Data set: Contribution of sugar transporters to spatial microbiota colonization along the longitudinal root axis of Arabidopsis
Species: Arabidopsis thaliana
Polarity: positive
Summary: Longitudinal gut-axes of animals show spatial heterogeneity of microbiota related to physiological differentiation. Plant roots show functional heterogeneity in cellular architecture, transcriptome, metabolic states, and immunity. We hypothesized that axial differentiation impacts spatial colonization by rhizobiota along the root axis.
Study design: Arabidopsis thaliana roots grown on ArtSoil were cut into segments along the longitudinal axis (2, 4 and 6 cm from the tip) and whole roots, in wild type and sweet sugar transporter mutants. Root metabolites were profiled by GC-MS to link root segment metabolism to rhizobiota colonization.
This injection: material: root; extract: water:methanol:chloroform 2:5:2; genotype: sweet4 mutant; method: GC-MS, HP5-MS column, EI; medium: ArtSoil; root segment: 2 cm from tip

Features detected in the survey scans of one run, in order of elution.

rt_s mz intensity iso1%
1011 229.1 2.4e3 -
1011 111.0 2.3e3 -
1011 68.0 2.0e3 -
1011 220.1 1.4e3 -
1011 164.1 1.3e3 -
1011 213.1 1.3e3 -
1011 156.0 1.2e3 -
1011 124.0 1.2e3 -
1011 231.0 1.2e3 -
1012 157.1 6.5e3 18
1012 337.2 4.9e3 34
1012 83.0 3.5e3 -
1012 109.1 3.1e3 -
1012 82.1 2.9e3 -
1012 178.1 1.8e3 -
1012 201.0 1.4e3 -
1012 262.2 3.0e3 30
1013 264.2 1.8e3 -
1013 169.0 1.1e3 -
1013 84.0 2.6e3 -
1013 137.0 1.2e3 -
1013 129.0 8.7e3 -
1013 339.3 8.6e3 32
1013 145.0 5.0e3 -
1013 98.0 2.8e3 -
1013 199.0 2.6e3 -
1013 118.0 2.0e3 -
1013 185.0 1.7e3 -
1014 222.2 1.9e3 -
1014 180.1 1.2e3 -
1014 160.1 1.6e3 -
1014 262.1 2.0e3 -
1014 314.3 9.7e3 23
1014 337.2 2.8e3 33
1014 159.0 1.2e3 -
1015 150.0 2.9e3 -
1015 95.1 7.1e3 -
1015 81.0 6.4e3 -
1015 80.0 3.9e3 -
1015 91.0 3.6e3 -
1015 94.0 3.2e3 -
1015 121.1 2.8e3 -
1015 136.1 2.3e3 -
1015 122.0 2.2e3 -
1015 173.1 1.9e3 -
1015 123.1 1.7e3 -
1015 92.0 1.3e3 -
1015 93.0 5.3e3 -
1015 108.1 4.1e3 -
1015 335.2 2.7e3 32
1015 164.0 1.2e3 -
1015 205.0 1.1e3 -
1015 163.0 1.7e3 -
1016 357.1 1.3e3 -
1016 341.1 1.2e3 -
1016 339.3 7.7e3 -
1016 110.0 2.3e3 -
1016 222.1 2.0e3 -
1016 264.1 1.5e3 -
1017 262.1 2.7e3 -
1017 337.2 2.2e3 -
1017 202.0 1.4e3 -
1018 217.1 7.2e3 -
1018 219.0 1.2e3 -
1018 172.0 1.2e3 -
1018 189.0 2.4e3 -
1018 364.1 2.3e3 -
1018 305.1 1.9e3 -
1018 393.1 1.8e3 -
1018 113.9 1.5e3 -
1018 395.1 1.3e3 -
1018 394.2 2.1e3 -
1018 336.0 1.5e3 -
1019 372.1 1.2e3 -
1019 357.2 8.8e3 33
1023 195.1 1.8e3 -
1023 63.0 1.3e3 -
1023 123.1 5.0e3 -
1023 91.0 4.8e3 -
1023 90.0 2.3e3 -
1023 158.0 1.8e3 -
1023 196.1 1.4e3 -
1023 165.0 1.3e3 -
1023 238.1 1.3e3 -
1023 99.1 1.1e4 -
1023 112.1 1.1e4 -
1023 93.1 8.9e3 -
1023 199.1 8.0e3 -
1023 96.1 7.8e3 -
1023 229.1 7.7e3 -
1023 173.1 7.7e3 -
1023 213.1 7.0e3 18
1023 311.2 7.0e3 -
1023 125.1 6.9e3 -
1023 107.0 6.7e3 -
1023 68.0 6.6e3 -
1023 82.1 6.5e3 -
1023 101.0 6.4e3 -
1023 223.2 6.2e3 27
1023 157.0 6.2e3 -
